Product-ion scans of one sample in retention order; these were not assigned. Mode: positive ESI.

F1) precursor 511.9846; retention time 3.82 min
80.0552|247
87.0458|230
89.0604|940
90.0656|159
124.0699|176
131.0755|165
133.0850|1000
144.0791|173
155.1046|273
166.0922|156
168.1070|216
177.1140|696
188.1031|190
199.1267|276
215.1251|224
221.1406|460
236.1098|148
241.1428|156
254.1432|156
265.1627|239
276.1601|210
397.2419|142

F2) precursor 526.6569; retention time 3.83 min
80.0553|207
89.0589|1000
102.0686|266
111.0725|110
133.0878|417
144.0760|143
155.0996|138
156.1073|141
166.0872|83
175.0959|92
177.1121|228
189.0457|106
195.1213|83
199.1269|127
210.1213|106
221.1388|222
228.8036|97
243.1527|68
254.1408|73
265.1562|108
276.1572|99
519.3069|73

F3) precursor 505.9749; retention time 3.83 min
80.0547|203
87.0459|113
89.0586|832
91.0727|166
124.0826|93
131.0686|195
133.0876|1000
135.0870|96
146.0935|607
147.0651|116
155.1024|398
160.1237|96
166.0901|183
168.1115|99
173.0970|142
177.1118|302
188.0615|108
199.1243|241
201.1107|116
221.1379|227
245.1500|113
494.2493|96

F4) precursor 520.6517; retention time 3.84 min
80.0540|147
87.0427|101
89.0612|626
102.0688|387
103.0749|77
124.0812|274
131.0710|68
133.0861|1000
144.0803|124
146.0930|188
155.0971|150
177.1125|796
188.1049|85
191.0241|71
199.1284|199
210.1171|232
221.1409|135
231.2086|65
232.1270|64
257.8176|70
357.1358|70
518.3058|71

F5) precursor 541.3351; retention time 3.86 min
89.0591|742
124.0802|153
131.0709|116
133.0865|691
144.0754|173
146.0957|190
155.0988|258
166.0874|142
168.1046|286
176.0655|99
177.1127|1000
188.1063|159
199.1299|776
221.1404|252
232.1286|102
252.1713|147
254.1542|139
433.1346|102
462.1792|147
523.3091|125
532.1278|110
535.6322|127

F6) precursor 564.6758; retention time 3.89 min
89.0593|379
102.0651|133
114.9588|102
124.0874|129
133.0859|1000
155.1006|529
166.0895|98
177.1120|398
188.1069|257
199.1250|124
221.1377|364
232.1361|141
240.1127|121
243.1522|300
311.2163|93
319.0934|93
320.1835|95
404.7314|95
481.2529|100
497.3230|148
561.2761|98
561.9247|90

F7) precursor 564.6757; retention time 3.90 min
80.0548|228
87.0431|255
89.0596|658
102.0681|129
117.0914|98
124.0811|301
133.0865|1000
134.0846|91
155.0994|170
168.1079|154
175.0967|239
176.1005|78
177.1131|998
178.1175|91
199.1232|252
221.1393|500
239.1495|130
243.1594|194
265.1627|89
267.1062|80
276.1630|83
309.1956|80

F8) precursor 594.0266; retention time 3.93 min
89.0600|350
90.0668|133
133.0867|1000
135.0892|112
147.0803|106
155.1013|326
177.1125|495
210.1181|139
219.1281|190
221.1377|181
232.1299|272
233.0654|196
243.1605|178
272.8297|112
278.0776|106
305.1704|121
332.1938|112
340.2187|127
343.1736|308
344.1710|208
393.2133|124
591.2159|112

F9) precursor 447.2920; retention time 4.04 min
80.0592|44
99.9871|31
128.0705|50
131.0716|41
137.0446|37
147.1203|55
185.1347|48
255.2092|31
269.1594|35
275.0436|33
281.1258|43
295.2309|25
310.2156|28
322.1240|29
332.2763|32
413.3391|32
428.3169|123
429.3175|73
430.3337|135
445.1593|51
445.2715|58
447.2950|1000

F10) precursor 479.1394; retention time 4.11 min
177.1144|67
210.0763|45
212.0683|59
238.0707|54
253.1003|54
266.0657|78
281.0928|598
282.0933|150
299.1044|1000
300.1033|149

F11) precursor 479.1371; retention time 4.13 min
210.0760|53
238.0721|49
253.1003|45
266.0672|68
281.0934|496
282.0984|70
299.1026|1000
300.1098|124
477.2587|47

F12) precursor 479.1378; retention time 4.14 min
97.0614|41
136.0224|61
146.0923|42
163.1243|42
166.2028|42
184.0750|61
199.1359|46
210.0781|52
253.1000|99
254.1058|56
266.0710|153
281.0927|534
282.0944|111
285.1137|42
295.1751|46
299.1039|1000
300.1066|317
327.2054|75
343.1932|51
345.2157|111
381.3316|46
479.1396|92

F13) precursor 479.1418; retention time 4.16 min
89.0590|96
109.1046|73
175.1507|61
184.0747|71
195.0524|81
199.1508|100
202.9221|65
210.0804|130
222.1874|81
225.1024|65
253.1011|83
265.1684|73
281.0934|1000
282.0988|171
299.1031|838
300.1122|169
312.1177|63
345.2173|157
349.3972|61
368.1449|69
477.3411|67
479.1440|89

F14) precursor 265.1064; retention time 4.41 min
102.0907|54
118.0741|50
120.0838|112
121.0642|36
123.0819|46
147.0329|36
147.1218|50
156.0938|48
171.0693|52
173.0821|42
173.1477|74
177.1656|46
201.1033|44
225.1846|36
243.8756|64
263.1503|36
263.1905|114
263.2492|56
265.1059|1000

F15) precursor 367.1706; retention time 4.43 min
132.0122|66
133.0331|93
137.0621|79
148.0764|85
156.0861|87
170.1549|56
217.0298|50
222.1682|58
243.1662|85
247.1271|50
279.8162|53
295.9072|71
307.1685|151
322.1841|61
332.1143|58
334.2745|61
343.8312|69
345.1131|58
350.2065|61
361.1816|53
365.2288|66
367.1733|1000

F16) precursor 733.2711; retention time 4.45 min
87.0456|92
89.0613|90
90.0647|78
143.0914|98
147.1203|92
194.0506|95
238.0762|92
275.0988|70
275.1208|84
333.1011|101
343.1624|95
386.1012|70
529.2814|76
557.2828|78
644.8190|90
670.3582|81
671.9261|73
676.1437|78
712.2893|70
730.4466|118
730.9606|73
733.2629|1000

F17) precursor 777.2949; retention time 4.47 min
95.0511|102
101.0626|99
123.1224|156
152.0540|167
165.9108|122
180.1076|201
232.0708|109
246.0476|95
276.0270|105
311.1676|102
385.0653|109
397.3057|102
425.1100|139
438.0836|99
439.1458|102
539.3339|95
543.3331|99
584.1237|163
605.6388|95
675.3388|102
773.3125|160
777.2937|1000

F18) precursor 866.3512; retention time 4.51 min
132.1017|244
194.0532|317
231.0805|179
369.0129|211
417.0269|220
499.3094|195
501.9519|252
520.3810|203
553.3234|211
575.1526|228
592.4003|187
595.6312|220
604.9990|187
623.3102|187
666.8568|260
737.2771|252
766.8808|260
783.3363|187
789.4515|228
793.9276|187
844.1494|228
866.3629|1000

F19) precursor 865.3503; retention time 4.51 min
180.0936|47
181.1004|95
193.0174|80
257.1318|56
265.1654|73
271.0981|54
381.0500|60
385.0959|168
429.1187|112
430.1276|65
446.2564|88
476.0657|50
501.1481|52
695.3043|88
735.7049|52
783.3032|52
802.2643|69
829.0325|69
840.4391|58
862.0355|50
862.4320|84
865.3468|1000

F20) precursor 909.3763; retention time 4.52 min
115.0473|77
133.0857|75
163.0373|92
192.1147|68
205.0548|63
208.9625|65
215.0283|87
281.0166|65
287.1383|73
334.9712|77
344.2045|92
385.1046|80
386.1027|99
412.2748|63
526.2307|99
582.1882|87
587.5432|65
650.3027|63
658.3356|99
705.8945|65
827.6784|87
909.3724|1000

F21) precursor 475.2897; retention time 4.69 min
115.0593|63
161.1372|52
171.0728|72
172.9911|46
173.0766|48
213.1125|52
221.1673|102
229.0371|50
239.9814|57
251.1951|57
263.1201|50
275.1600|50
286.0884|50
291.1541|59
308.1306|50
319.2322|52
361.0521|52
425.1964|52
429.2751|120
465.2491|54
472.3395|100
475.2849|1000

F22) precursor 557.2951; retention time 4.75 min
87.0403|88
115.0754|69
117.0907|389
135.1191|88
145.0995|77
147.1179|88
149.0946|69
166.0903|75
167.0942|83
175.1306|119
203.1087|80
291.2105|116
333.2099|75
349.2579|91
357.2833|144
411.2257|75
429.2597|83
435.2151|119
449.6866|88
474.1261|88
541.4002|157
557.2964|1000

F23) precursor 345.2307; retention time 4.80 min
133.0887|202
137.0987|193
146.0585|202
147.0569|353
148.0764|193
171.0554|210
181.1598|244
184.0743|698
185.0711|487
186.0954|193
200.0672|244
201.0568|202
202.0840|210
206.0666|235
207.0889|303
219.0820|311
272.1854|202
285.1974|1000
286.2042|269
308.1923|193
328.2237|378
343.1375|260

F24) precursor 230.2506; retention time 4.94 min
103.0546|63
109.0997|63
120.0780|41
121.0999|65
149.1329|56
184.1719|160
212.2366|56
221.0397|50
230.2495|1000

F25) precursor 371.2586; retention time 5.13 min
107.0850|105
119.0870|86
143.0846|106
145.1048|165
147.1178|426
148.1146|75
159.1175|99
185.1324|82
187.1482|98
199.1507|202
213.1655|172
227.1412|97
243.1391|197
245.1520|70
307.2454|89
325.2527|706
326.2573|272
335.2385|148
353.2469|309
354.2421|81
355.2671|140
371.2564|1000

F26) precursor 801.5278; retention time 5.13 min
411.2513|1000
412.2539|264
413.2647|345
414.2689|61
799.5051|47
801.5237|56

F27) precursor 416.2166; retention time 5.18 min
111.0476|41
119.0858|1000
120.0893|138
129.0586|45
135.0829|124

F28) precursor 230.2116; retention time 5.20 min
97.0664|39
108.9631|49
133.0319|43
184.2035|33
193.0841|31
202.2188|683
203.0813|55
203.2220|28
212.1307|30
212.2035|322
213.1987|30
230.2145|1000

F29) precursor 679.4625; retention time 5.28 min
89.0591|23
124.0916|31
165.1644|20
187.1423|22
229.0932|17
278.2582|19
286.1475|21
288.3066|23
349.1886|19
351.1654|23
353.1803|17
371.1571|31
371.2193|17
372.2081|20
441.2317|21
497.2078|23
557.2165|17
557.2969|18
622.3395|20
660.2391|27
676.8170|19
679.4578|1000

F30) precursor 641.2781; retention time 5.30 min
85.0647|52
131.0846|73
133.0947|60
143.0860|59
158.1072|114
199.1488|348
211.1496|60
215.1495|73
257.1832|74
259.1709|64
313.2729|68
459.2368|78
461.2310|108
477.8040|60
519.2627|142
521.2448|152
522.2365|76
579.2818|134
580.2732|125
581.2509|263
639.2975|1000
641.2783|925

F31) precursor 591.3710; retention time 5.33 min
90.0447|101
105.0703|133
119.0858|101
135.0805|76
187.1171|98
200.2000|79
228.1471|104
299.0616|76
304.2307|95
327.2072|79
335.2257|130
353.1855|101
359.1867|98
460.3648|111
475.2254|111
513.2772|123
520.7559|95
536.4074|79
545.3561|199
550.2758|127
552.0909|92
591.3798|1000

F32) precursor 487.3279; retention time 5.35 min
136.0362|96
136.1179|157
147.1201|90
185.1357|120
229.8989|99
247.1714|143
293.1985|105
294.9827|96
332.0353|120
347.0611|93
381.0830|90
400.1479|105
401.1633|146
406.1516|90
411.1698|93
411.2007|184
419.1770|251
426.1397|108
427.1539|239
429.3510|105
442.1861|131
487.3257|1000

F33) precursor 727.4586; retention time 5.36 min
357.2770|44
358.2834|52
413.2711|45
415.2836|1000
416.2866|326
417.2892|58
433.2932|243
485.2500|43
665.3073|50
725.3306|106

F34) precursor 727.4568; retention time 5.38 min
357.2827|63
358.2774|43
413.2682|251
414.2678|54
415.2823|1000
416.2835|245
417.2842|63
433.2939|84
434.2974|53

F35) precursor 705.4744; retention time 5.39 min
247.1716|72
337.2556|67
339.2697|51
355.2638|247
356.2676|83
357.2787|1000
358.2836|209
359.2905|49
373.2745|204
374.2826|56
375.2855|56

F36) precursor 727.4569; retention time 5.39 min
337.1036|60
358.2838|80
413.2694|538
414.2748|179
415.2834|1000
416.2878|178
433.2917|120
434.2983|45
485.2579|46
725.3560|70
727.4608|49

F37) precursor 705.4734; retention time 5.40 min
147.1191|65
195.1413|44
215.1803|60
221.1575|69
247.1709|51
321.2611|40
337.2530|127
338.2572|51
339.2708|72
355.2635|399
356.2652|113
357.2790|1000
358.2831|251
373.2742|307
374.2740|82
375.2893|105

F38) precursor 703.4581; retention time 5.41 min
121.1020|46
161.1315|60
213.1640|41
215.1821|51
247.1726|47
285.1833|53
337.2534|150
339.2714|71
355.2615|354
356.2654|119
357.2792|1000
358.2820|162
373.2730|455
374.2774|128
375.2860|56

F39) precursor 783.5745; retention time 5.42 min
135.1165|58
161.1334|49
189.1631|45
195.1364|59
215.1781|47
221.1566|48
243.2142|55
275.2055|46
337.2563|179
338.2556|58
339.2740|62
355.2634|401
356.2674|72
357.2810|1000
358.2826|260
373.2729|313
374.2744|107
375.2945|61
376.2887|45
761.4308|54
781.5619|67
783.5734|61

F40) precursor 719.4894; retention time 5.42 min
225.1624|59
243.1791|46
319.2444|65
337.2546|174
339.2758|66
355.2653|294
356.2658|248
357.2799|1000
358.2798|197
373.2730|289
374.2901|102
375.2838|95
408.3115|51
410.3231|46
413.2721|62

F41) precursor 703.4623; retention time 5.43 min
149.1349|60
159.1184|51
161.1309|111
175.1496|82
195.1417|83
199.1475|77
209.1563|59
221.1496|56
225.1657|103
261.1824|75
284.2101|58
285.1815|54
337.2553|200
338.2532|67
355.2655|417
356.2642|127
357.2798|1000
358.2832|218
371.1643|122
373.2715|458
374.2784|122
375.2845|59

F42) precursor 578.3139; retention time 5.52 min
81.0702|409
89.0575|309
117.0693|309
119.0850|322
145.1009|604
147.1160|577
159.1168|543
201.1617|645
241.1958|543
261.1810|799
319.2285|403
339.2743|309
343.1887|362
355.2480|315
379.2579|389
439.2744|436
441.2549|691
461.2450|315
501.2735|671
502.2790|383
519.2567|429
521.2687|1000

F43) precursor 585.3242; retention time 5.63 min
121.1013|45
201.1649|352
463.2307|153
464.2348|61
523.2523|205
524.2536|88
582.2908|63
583.2709|1000

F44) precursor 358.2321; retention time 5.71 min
79.0567|91
81.0691|176
93.0728|124
95.0826|85
99.0798|100
107.0881|448
119.0872|112
121.1049|251
124.0681|100
131.0811|70
149.1306|88
159.1121|82
177.0892|109
177.1234|155
177.1656|1000
178.1683|67
179.1700|106
237.1841|212
247.1686|73
297.1573|85
297.2021|124
342.2446|82

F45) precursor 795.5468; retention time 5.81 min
146.0224|25
157.0908|23
166.0958|31
239.1753|26
278.7037|28
303.1257|30
313.2339|25
371.1825|41
381.1292|23
385.1807|23
403.1629|30
409.2215|31
455.2687|32
469.7516|31
514.7652|24
677.3429|27
691.4713|25
715.4734|25
775.5709|26
792.3409|26
792.4109|38
795.5411|1000

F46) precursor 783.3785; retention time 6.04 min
136.1175|74
159.0910|76
227.1760|86
315.7580|69
341.2501|87
481.2612|108
483.2530|79
483.2913|95
541.3145|78
601.3386|78
604.3176|116
661.3478|69
663.3190|99
721.3680|205
723.3646|195
724.3389|86
779.3746|103
779.5063|73
780.3700|134
781.3989|648
781.4912|144
783.3773|1000

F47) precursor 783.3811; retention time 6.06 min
146.1052|121
147.1209|71
165.0673|71
187.1189|99
213.1612|86
421.2578|80
423.2659|91
484.2804|123
541.3114|97
663.3284|106
664.3490|120
719.4232|85
720.3633|79
721.3793|106
722.3618|112
723.3621|314
750.9779|83
779.3803|74
779.4869|80
780.3809|95
781.3923|900
783.3772|1000

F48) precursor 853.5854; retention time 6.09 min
107.0507|27
118.0985|31
133.0887|60
142.0335|30
147.0850|28
201.1383|34
213.1164|27
247.0242|29
295.1365|35
341.1822|29
378.2358|27
385.1852|94
415.1843|27
434.2724|30
553.2675|36
653.3532|27
685.0250|27
793.3818|60
849.5534|32
850.4908|35
851.3914|31
853.5823|1000

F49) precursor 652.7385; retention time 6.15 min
85.1001|198
89.0599|1000
121.0690|167
124.0791|174
131.0699|146
133.0880|836
134.0897|191
144.0773|213
166.0888|149
177.1147|658
188.1040|249
221.1352|259
232.1326|225
247.2071|171
265.1645|155
291.2326|175
407.2022|174
451.2322|317
645.4001|312
650.7501|303
651.0883|731
652.7377|708

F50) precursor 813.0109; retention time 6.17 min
87.0431|74
89.0597|354
102.0697|83
124.0828|76
131.0723|78
133.0852|443
134.0911|67
144.0789|71
166.0911|104
177.1143|374
221.1397|148
247.2068|269
265.1646|191
291.2325|153
407.2067|119
495.2579|89
802.5253|105
804.4987|73
805.0104|64
810.5334|604
811.0372|520
813.0095|1000

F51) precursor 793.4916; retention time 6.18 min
87.0463|82
89.0603|290
117.0921|50
121.0649|64
133.0863|378
144.0783|67
166.0894|51
175.0968|51
177.1144|235
221.1393|138
243.1547|59
247.2057|207
265.1654|84
287.1748|78
291.2280|135
407.2039|97
451.2302|65
495.2548|54
782.9897|50
789.5219|141
790.9984|889
791.5009|1000

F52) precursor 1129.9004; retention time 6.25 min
149.1324|46
195.1391|65
249.1869|43
323.2739|46
341.2847|125
359.2955|1000
360.2989|275
735.5958|60
753.6039|270
754.6053|114

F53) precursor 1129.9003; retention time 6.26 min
181.1231|41
195.1391|53
223.1709|47
249.1864|44
323.2731|66
341.2849|96
359.2956|1000
360.2987|201
735.5862|46
753.6018|315
754.6021|165
755.6147|46

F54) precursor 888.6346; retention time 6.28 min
154.0510|59
177.1274|59
187.1490|46
203.1791|43
236.0920|75
323.2776|52
341.2848|232
342.2940|53
494.3281|1000
495.3291|318
496.3324|72
512.3379|939
513.3427|294
514.3480|53

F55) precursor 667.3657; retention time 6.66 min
89.0575|76
127.0776|41
133.0859|87
159.1136|44
175.1475|44
177.1173|46
215.1797|44
232.1287|60
286.2636|43
427.2848|72
487.3215|46
488.3134|53
545.3516|56
547.3276|254
605.3851|87
607.3514|367
608.3425|96
663.4697|64
664.4297|100
665.3847|242
665.7332|46
667.3660|1000

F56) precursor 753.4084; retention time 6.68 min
89.0587|57
121.1030|57
136.1243|58
144.0855|53
261.2208|53
321.2378|50
325.2788|103
511.3423|59
513.3218|169
514.3228|81
573.3435|127
574.3631|81
633.3550|172
634.3578|82
691.3974|121
693.3846|208
694.3849|107
695.4040|69
750.4104|157
751.4212|397
751.5101|211
753.4022|1000

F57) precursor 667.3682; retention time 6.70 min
97.0992|37
120.0891|38
133.0851|35
135.1164|47
147.1154|48
177.1137|43
325.2732|41
425.2980|38
427.2843|88
487.3009|104
488.3116|47
547.3265|115
548.3281|65
605.3636|70
607.3458|321
608.3531|54
609.3583|41
663.4626|39
664.4909|51
665.3875|315
665.4590|44
667.3639|1000

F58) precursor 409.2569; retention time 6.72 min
86.0963|74
147.0863|58
149.1389|42
199.1724|31
203.1030|35
205.1049|39
220.7502|42
246.8917|34
257.1519|40
274.0937|34
287.2345|39
295.1532|40
305.2125|37
326.1591|31
349.2328|306
376.1649|86
390.2716|39
407.2745|123
409.2567|1000

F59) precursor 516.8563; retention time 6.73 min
86.1015|214
89.0619|1000
102.0625|195
124.0806|186
131.0722|233
133.0877|470
166.0913|447
177.1140|344
221.1360|270
254.1398|172
265.1620|223
276.1613|274
289.1674|209
343.2693|242
359.2108|177
417.2415|191
426.2052|172
476.3015|274
505.8672|260
508.3383|860
508.8449|288
516.8597|377

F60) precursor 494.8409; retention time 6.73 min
80.0537|129
80.9538|113
85.1023|146
89.0619|214
95.0887|249
97.1052|129
121.0666|129
133.0883|573
177.1080|314
279.2066|178
312.2681|120
315.2267|146
373.2616|175
374.2718|123
375.2544|1000
395.2292|184
435.2765|269
436.2754|236
480.3565|133
486.3349|146
492.2916|133
493.3138|592

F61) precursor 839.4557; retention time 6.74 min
89.0619|415
135.1140|175
165.0980|175
177.1126|167
214.1223|153
291.2337|240
479.3183|178
480.3162|161
539.3348|199
541.3409|150
597.3868|189
599.3575|686
656.3779|148
659.3768|393
719.3994|481
776.4593|221
777.4286|369
779.4219|615
780.4257|210
835.4788|257
836.4424|208
837.4602|1000

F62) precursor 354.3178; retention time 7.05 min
85.0485|151
94.9990|235
97.0998|202
139.1460|210
150.0992|219
156.1360|151
165.1634|202
191.0994|328
230.1425|471
235.2441|370
245.2167|202
245.2397|269
259.2397|386
313.2912|134
331.2518|185
331.3096|1000
334.3141|151
337.2221|210
338.3360|134
354.3129|672

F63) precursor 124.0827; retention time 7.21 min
83.0592|73
124.0865|1000

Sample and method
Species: Homo sapiens
Instrument: maXis
Study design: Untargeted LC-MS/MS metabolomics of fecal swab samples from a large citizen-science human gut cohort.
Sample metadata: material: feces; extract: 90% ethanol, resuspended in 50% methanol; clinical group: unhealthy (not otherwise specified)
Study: AmericanGut3K dataset
